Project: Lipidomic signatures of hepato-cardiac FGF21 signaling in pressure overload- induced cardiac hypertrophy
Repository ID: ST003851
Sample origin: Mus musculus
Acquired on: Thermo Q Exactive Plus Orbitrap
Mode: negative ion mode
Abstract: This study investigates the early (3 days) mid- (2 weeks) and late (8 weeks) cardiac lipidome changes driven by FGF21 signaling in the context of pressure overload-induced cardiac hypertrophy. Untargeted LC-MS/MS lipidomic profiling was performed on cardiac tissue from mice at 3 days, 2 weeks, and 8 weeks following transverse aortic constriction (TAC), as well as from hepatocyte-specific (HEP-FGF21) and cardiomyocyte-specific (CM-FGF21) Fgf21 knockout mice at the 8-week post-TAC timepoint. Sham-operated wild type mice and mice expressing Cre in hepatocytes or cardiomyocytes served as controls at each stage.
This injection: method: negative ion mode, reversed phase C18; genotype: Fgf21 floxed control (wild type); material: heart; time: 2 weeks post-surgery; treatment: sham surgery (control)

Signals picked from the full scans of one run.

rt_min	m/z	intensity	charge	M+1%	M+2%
15.20	1040.806	1.5e5	1	77	-
15.20	1444.936	1.0e5	-	-	-
15.20	373.011	8.1e4	-	-	-
15.22	1198.340	8.4e4	-	-	-
15.23	1476.423	2.1e5	-	-	-
15.24	1470.949	3.3e5	-	-	-
15.26	1013.779	1.2e5	-	-	-
15.27	232.962	3.4e5	-	-	-
15.27	1476.925	2.7e5	1	58	-
15.27	362.122	6.5e4	-	-	-
15.28	1477.426	1.8e5	-	-	-
15.28	725.987	9.2e4	-	-	-
15.29	1418.920	6.6e4	-	-	-
15.30	695.466	1.8e5	-	-	-
15.30	152.994	6.8e4	-	-	-
15.31	1433.943	7.3e4	-	-	-
15.33	1156.331	2.0e5	-	-	-
15.33	735.480	1.2e5	2	84	-
15.34	222.884	3.4e5	-	-	-
15.34	200.858	1.3e5	-	-	-
15.35	722.667	2.9e5	1	44	-
15.35	224.881	6.5e4	-	-	-
15.35	1210.848	9.4e4	2	105	-
15.36	1409.950	2.1e5	1	94	41
15.36	1236.357	9.4e4	2	105	-
15.41	293.176	1.2e5	-	-	-
15.43	609.558	1.1e5	-	-	-
15.44	258.901	1.5e5	-	-	-
15.44	473.283	1.4e5	1	36	-
15.44	212.910	1.0e5	-	-	-
15.44	481.333	8.4e4	-	-	-
15.44	206.942	6.9e4	-	-	-
15.45	581.527	1.0e5	-	-	-
15.45	291.007	8.5e4	-	-	-
15.45	437.023	8.5e4	-	-	-
15.46	1461.981	3.0e5	1	87	44
15.46	201.858	1.2e5	-	-	-
15.46	1485.980	7.3e4	1	91	-
15.46	671.467	6.8e4	-	-	-
15.46	387.027	6.5e4	-	-	-
15.47	159.978	8.6e4	-	-	-
15.47	283.001	7.2e4	-	-	-
15.48	218.988	1.0e5	-	-	-
15.48	204.989	7.2e4	-	-	-
15.48	226.994	6.9e4	-	-	-
15.51	711.479	1.9e5	1	60	-
15.51	1478.940	1.4e5	1	66	-
15.51	1479.441	1.1e5	-	-	-
15.52	1200.859	9.0e4	-	-	-
15.52	1174.847	8.2e4	2	100	-
15.54	711.981	2.5e5	2	45	-
15.54	1481.983	2.0e5	1	87	47
15.54	1212.863	1.7e5	2	98	-
15.54	1478.439	1.1e5	-	-	-
15.54	1199.855	1.0e5	2	97	-
15.55	920.772	1.3e5	1	59	-
15.56	232.962	2.4e5	-	-	-
15.56	834.478	9.5e4	-	-	-
15.57	483.009	6.4e4	-	-	-
15.58	1491.446	6.6e4	-	-	-
15.58	697.482	6.3e4	-	-	-
15.59	946.787	3.0e5	1	55	-
15.59	833.476	1.2e5	-	-	-
15.60	846.756	1.1e5	1	62	-
15.63	1491.949	7.4e4	1	48	-
15.64	749.495	1.9e5	2	102	-
15.64	1200.860	6.3e4	2	133	-
15.65	1187.856	1.2e5	2	139	-
15.66	762.503	1.7e5	2	79	-
15.66	1411.966	1.5e5	1	88	50
15.66	1213.365	6.5e4	2	95	-
15.67	1199.883	2.0e5	-	-	-
15.69	1437.982	3.3e5	1	87	-
15.71	1198.880	2.7e5	-	-	-
15.71	1224.895	1.6e5	1	92	35
15.71	862.685	1.5e5	1	78	-
15.71	1200.889	9.0e4	-	-	-
15.76	201.858	1.1e5	-	-	-
15.77	1407.972	3.3e5	1	98	42
15.77	1433.987	2.5e5	1	80	38
15.77	1373.951	1.1e5	1	64	32
15.78	1242.905	1.0e5	1	85	41
15.78	435.008	6.4e4	-	-	-
15.80	1457.985	3.2e5	1	99	49
15.81	1189.870	1.2e5	2	179	-
15.81	1480.456	7.2e4	2	146	-
15.82	712.487	1.7e5	2	74	-
15.88	1214.879	6.7e4	2	132	-
15.90	579.028	6.3e4	-	-	-
15.94	1177.870	1.3e5	2	143	-
15.94	1413.982	9.7e4	-	-	-
15.94	741.498	7.3e4	2	106	-
15.95	763.511	1.3e5	2	71	-
15.95	712.488	1.3e5	-	-	-
15.95	737.496	1.3e5	-	-	-
15.96	751.511	2.3e5	2	84	-
15.96	724.487	2.1e5	2	94	-
15.96	750.503	1.1e5	2	83	-
15.97	948.804	2.2e5	1	55	14
15.97	1439.998	1.7e5	1	91	49
15.97	1414.985	8.6e4	-	-	-
15.97	747.480	7.7e4	2	87	-
15.98	1100.828	2.5e5	1	63	33
15.99	1466.013	3.2e5	1	90	46
15.99	723.480	1.7e5	2	106	-
15.99	723.498	1.3e5	-	-	-
15.99	737.997	1.1e5	-	-	-
15.99	777.021	6.9e4	-	-	-
16.01	974.820	2.4e5	1	69	-
16.01	732.504	1.1e5	2	86	-
16.01	194.905	8.3e4	-	-	-
16.01	1202.879	8.1e4	2	179	-
16.01	219.832	8.0e4	-	-	-
16.01	161.912	6.8e4	-	-	-
16.01	1216.890	6.6e4	-	-	-
16.02	180.859	8.1e4	-	-	-
16.02	198.864	7.3e4	-	-	-
16.03	153.867	8.8e4	-	-	-
16.03	216.853	7.1e4	-	-	-
16.03	243.899	6.5e4	-	-	-
16.03	165.836	6.4e4	-	-	-
16.04	243.953	8.0e4	-	-	-
16.04	200.119	7.4e4	-	-	-
16.06	1409.987	1.4e5	1	102	45
16.06	207.138	8.0e4	-	-	-
16.10	487.021	7.5e4	-	-	-
16.11	1436.002	3.5e5	1	81	44
16.12	1461.003	7.2e4	-	-	-
16.13	186.103	3.1e5	-	-	-
16.15	1486.018	2.8e5	1	110	64
16.15	713.496	2.1e5	2	70	-
16.15	726.504	2.0e5	2	92	-
16.15	700.488	8.5e4	2	113	-
16.15	725.495	6.7e4	-	-	-
16.16	739.512	3.0e5	2	98	-
16.16	1179.382	6.6e4	-	-	-
16.16	1439.016	6.5e4	-	-	-
16.20	988.836	8.7e4	1	72	-
16.23	297.153	1.9e5	1	18	-
16.23	325.181	8.0e4	-	-	-
16.23	311.164	7.6e4	-	-	-
16.24	1415.998	7.1e4	1	67	-
16.26	1442.012	8.0e4	1	84	-
16.28	738.503	1.8e5	2	105	-
16.28	713.496	1.6e5	2	98	-
16.28	752.519	1.4e5	2	115	-
16.28	700.488	9.1e4	-	-	-
16.28	229.108	8.1e4	-	-	-
16.28	182.861	7.4e4	-	-	-
16.28	216.853	7.1e4	-	-	-
16.28	742.507	6.7e4	-	-	-
16.28	349.014	6.6e4	-	-	-
16.28	737.496	6.4e4	2	117	-
16.29	172.829	3.0e5	-	-	-
16.29	168.835	2.9e5	-	-	-
16.29	723.480	2.7e5	2	75	-
16.29	259.901	2.6e5	-	-	-
16.29	164.838	2.4e5	-	-	-
16.29	162.841	2.3e5	-	-	-
16.29	194.905	2.2e5	-	-	-
16.29	202.856	1.8e5	-	-	-
16.29	244.897	1.8e5	-	-	-
16.29	342.856	1.6e5	-	-	-
16.29	751.512	1.3e5	2	61	-
16.29	747.481	1.2e5	2	121	-
16.29	196.901	1.1e5	-	-	-
16.29	256.906	1.1e5	-	-	-
16.29	172.831	1.1e5	-	-	-
16.29	275.166	1.0e5	-	-	-
16.29	159.065	1.0e5	-	-	-
16.29	183.897	8.7e4	-	-	-
16.29	173.868	8.1e4	-	-	-
16.29	340.860	8.0e4	-	-	-
16.29	177.902	7.6e4	-	-	-
16.29	273.135	7.6e4	-	-	-
16.29	166.835	7.6e4	-	-	-
16.29	164.837	7.6e4	-	-	-
16.29	174.826	7.0e4	-	-	-
16.29	213.879	6.6e4	-	-	-
16.29	162.913	6.6e4	-	-	-
16.31	191.858	2.1e5	-	-	-
16.31	178.858	1.3e5	-	-	-
16.31	199.850	1.0e5	-	-	-
16.31	164.888	9.7e4	-	-	-
16.31	261.914	9.5e4	-	-	-
16.31	166.834	7.9e4	-	-	-
16.31	240.871	7.5e4	-	-	-
16.31	1003.855	7.3e4	-	-	-
16.32	159.978	1.6e5	-	-	-
16.32	673.482	1.6e5	1	53	-
16.32	218.877	1.2e5	-	-	-
16.32	790.541	6.5e4	-	-	-
16.33	180.859	1.9e5	-	-	-
16.33	177.859	1.2e5	-	-	-
16.33	174.860	1.1e5	-	-	-
16.33	179.859	8.0e4	-	-	-
16.34	701.496	1.7e5	2	100	-
16.34	351.009	6.3e4	-	-	-
16.36	976.836	3.3e5	1	71	24
16.37	1439.022	1.0e5	-	-	-
16.37	1128.859	6.7e4	-	-	-
16.39	1002.852	1.1e5	-	-	-
16.40	1438.018	1.2e5	-	-	-
16.41	332.999	6.7e4	-	-	-
16.42	902.820	7.3e4	-	-	-
16.44	1464.032	6.8e4	1	62	-
16.48	1456.028	2.8e5	1	94	38
16.49	1483.047	1.4e5	1	51	18
16.51	876.804	8.6e4	-	-	-
16.52	850.562	6.4e4	-	-	-
16.53	990.851	1.2e5	1	77	-
16.53	902.820	1.0e5	1	58	-
16.54	357.000	6.6e4	-	-	-
16.56	340.941	3.1e5	1	28	-
16.56	218.988	1.1e5	-	-	-
16.56	355.020	1.0e5	-	-	-
16.56	222.840	7.1e4	-	-	-
16.58	741.020	6.4e4	-	-	-
16.60	259.901	3.3e5	-	-	-
16.60	201.940	2.8e5	-	-	-
16.60	198.941	2.3e5	-	-	-
16.60	156.980	2.0e5	-	-	-
16.60	187.097	2.0e5	-	-	-
16.60	192.928	1.8e5	-	-	-
16.60	275.166	1.4e5	-	-	-
16.60	162.913	1.0e5	-	-	-
16.60	194.923	9.5e4	-	-	-
16.60	159.893	8.1e4	-	-	-
16.60	753.526	8.0e4	2	108	-
16.60	198.896	7.9e4	-	-	-
16.60	273.017	7.9e4	-	-	-
16.60	343.853	7.8e4	-	-	-
16.60	727.510	7.4e4	-	-	-
16.60	287.904	7.4e4	-	-	-
16.60	322.798	7.4e4	-	-	-
16.60	447.028	6.9e4	-	-	-
16.60	415.022	6.7e4	-	-	-
16.61	202.939	2.8e5	-	-	-
16.61	164.838	2.6e5	-	-	-
16.61	174.828	2.4e5	-	-	-
16.61	342.856	2.3e5	-	-	-
16.61	293.176	2.3e5	-	-	-
16.61	173.868	2.2e5	-	-	-
16.61	341.858	2.2e5	-	-	-
16.61	183.897	1.8e5	-	-	-
16.61	203.940	1.7e5	-	-	-
16.61	206.942	1.7e5	-	-	-
16.61	340.860	1.5e5	-	-	-
16.61	175.865	1.5e5	-	-	-
16.61	256.906	1.4e5	-	-	-
16.61	196.901	1.4e5	-	-	-
16.61	201.112	1.4e5	-	-	-
16.61	261.914	1.4e5	-	-	-
16.61	174.826	1.4e5	-	-	-
16.61	173.081	1.3e5	-	-	-
16.61	173.044	1.2e5	-	-	-
16.61	169.830	1.2e5	-	-	-
16.61	194.905	1.1e5	-	-	-
16.61	332.827	1.1e5	-	-	-
16.61	162.892	1.1e5	-	-	-
16.61	331.829	1.0e5	-	-	-
16.61	241.010	1.0e5	-	-	-
16.61	164.888	9.4e4	-	-	-
16.61	243.160	9.3e4	-	-	-
16.61	176.825	9.3e4	-	-	-
16.61	166.835	8.9e4	-	-	-
16.61	747.480	8.4e4	2	98	-
16.61	209.004	7.7e4	-	-	-
16.61	739.005	7.4e4	-	-	-
16.61	251.885	7.2e4	-	-	-
16.61	259.119	7.1e4	-	-	-
16.61	162.887	7.1e4	-	-	-
16.61	240.871	7.0e4	-	-	-
16.61	267.006	6.6e4	-	-	-
16.61	182.918	6.4e4	-	-	-
16.61	201.076	6.4e4	-	-	-
16.61	229.144	6.3e4	-	-	-
16.61	190.887	6.3e4	-	-	-
16.61	180.972	6.3e4	-	-	-
16.63	162.841	2.9e5	-	-	-
16.63	242.176	2.0e5	-	-	-
16.63	193.853	1.8e5	-	-	-
16.63	197.962	1.7e5	-	-	-
16.63	723.479	1.6e5	2	76	-
16.63	215.092	1.1e5	-	-	-
16.63	878.594	1.1e5	-	-	-
16.63	245.103	9.8e4	-	-	-
16.63	166.834	8.6e4	-	-	-
16.63	419.033	6.9e4	-	-	-
16.63	509.024	6.5e4	-	-	-
16.64	218.877	3.2e5	-	-	-
16.64	191.856	1.9e5	-	-	-
16.64	224.881	1.5e5	-	-	-
16.64	160.973	1.4e5	-	-	-
16.64	215.128	6.7e4	-	-	-
16.64	371.015	6.5e4	-	-	-
16.65	315.008	8.2e4	-	-	-
16.66	561.037	7.1e4	-	-	-
16.68	183.926	1.0e5	-	-	-
16.68	1433.031	7.6e4	-	-	-
16.68	387.027	7.0e4	-	-	-
16.69	180.988	9.3e4	-	-	-
16.71	1004.867	1.9e5	1	59	-
16.72	236.817	1.5e5	-	-	-
16.72	305.023	6.9e4	-	-	-
16.72	904.835	6.3e4	-	-	-
16.74	222.840	1.1e5	-	-	-
16.74	287.847	8.7e4	-	-	-
16.74	1458.041	7.2e4	1	85	-
16.75	185.910	1.2e5	-	-	-
16.75	356.915	8.0e4	-	-	-
16.75	340.204	7.3e4	-	-	-
16.76	326.889	6.4e4	-	-	-
16.78	221.829	1.2e5	-	-	-
16.78	351.009	7.9e4	-	-	-
16.78	497.025	6.7e4	-	-	-
16.85	401.881	1.7e5	-	-	-
16.86	904.836	1.8e5	1	56	-
16.88	930.852	1.2e5	1	60	-
16.89	283.001	8.0e4	-	-	-
16.90	217.900	2.6e5	-	-	-
16.90	226.909	1.4e5	-	-	-
16.90	341.941	1.4e5	-	-	-
16.90	244.953	1.3e5	-	-	-
16.90	231.801	7.1e4	-	-	-
16.90	280.914	6.8e4	-	-	-
16.90	256.833	6.5e4	-	-	-
16.91	235.820	1.2e5	-	-	-
16.91	294.897	7.7e4	-	-	-
16.91	397.890	6.6e4	-	-	-
16.92	162.841	2.1e5	-	-	-
16.92	183.897	1.7e5	-	-	-
16.92	341.858	1.5e5	-	-	-
16.92	218.988	1.4e5	-	-	-
16.92	261.914	1.2e5	-	-	-
16.92	175.865	9.2e4	-	-	-
16.92	322.798	8.4e4	-	-	-
16.92	160.892	7.6e4	-	-	-
16.92	343.853	7.4e4	-	-	-
16.92	551.034	6.9e4	-	-	-
16.92	455.014	6.9e4	-	-	-
16.92	329.902	6.6e4	-	-	-
16.92	199.864	6.6e4	-	-	-
16.92	383.016	6.6e4	-	-	-
16.92	747.479	6.5e4	2	76	-
16.94	218.877	3.6e5	1	11	-
16.94	174.828	2.1e5	-	-	-
16.94	187.097	1.7e5	-	-	-
16.94	215.845	1.6e5	-	-	-
16.94	342.856	1.6e5	-	-	-
16.94	242.176	1.6e5	-	-	-
16.94	229.804	1.5e5	-	-	-
16.94	173.868	1.3e5	-	-	-
16.94	201.112	1.2e5	-	-	-
16.94	213.910	1.2e5	-	-	-
16.94	340.860	1.2e5	-	-	-
16.94	268.876	1.1e5	-	-	-
16.94	314.767	1.1e5	-	-	-
16.94	275.166	1.1e5	-	-	-
16.94	294.951	9.6e4	-	-	-
16.94	176.825	9.2e4	-	-	-
16.94	213.865	9.1e4	-	-	-
16.94	723.480	8.9e4	2	116	-
16.94	251.885	8.3e4	-	-	-
16.94	169.830	8.2e4	-	-	-
16.94	405.017	7.9e4	-	-	-
16.94	331.829	7.5e4	-	-	-
16.94	505.012	7.4e4	-	-	-
16.94	164.888	7.2e4	-	-	-
16.94	240.871	6.7e4	-	-	-
16.95	197.962	2.6e5	-	-	-
16.95	314.866	2.5e5	-	-	-
16.95	202.856	2.4e5	-	-	-
16.95	164.838	2.0e5	-	-	-
16.95	174.826	1.4e5	-	-	-
16.95	312.770	1.3e5	-	-	-
16.95	210.916	1.1e5	-	-	-
16.95	241.856	1.0e5	-	-	-
16.95	166.834	8.6e4	-	-	-
16.95	156.897	8.6e4	-	-	-
16.95	260.899	8.6e4	-	-	-
16.95	332.827	7.1e4	-	-	-
16.95	337.030	6.6e4	-	-	-
16.95	451.039	6.3e4	-	-	-
16.97	193.853	1.8e5	-	-	-
16.97	206.972	9.4e4	-	-	-
16.97	699.498	9.3e4	-	-	-
16.97	339.788	6.6e4	-	-	-
16.97	223.984	6.6e4	-	-	-
16.97	501.036	6.3e4	-	-	-
16.98	220.872	3.4e5	-	-	-
16.98	199.850	3.4e5	-	-	-
16.98	249.892	1.0e5	-	-	-
16.98	316.863	9.1e4	-	-	-
16.98	201.847	8.6e4	-	-	-
16.98	200.887	7.6e4	-	-	-
16.98	289.844	7.2e4	-	-	-
16.98	186.846	7.1e4	-	-	-
16.99	185.910	1.5e5	-	-	-
16.99	341.885	1.1e5	-	-	-
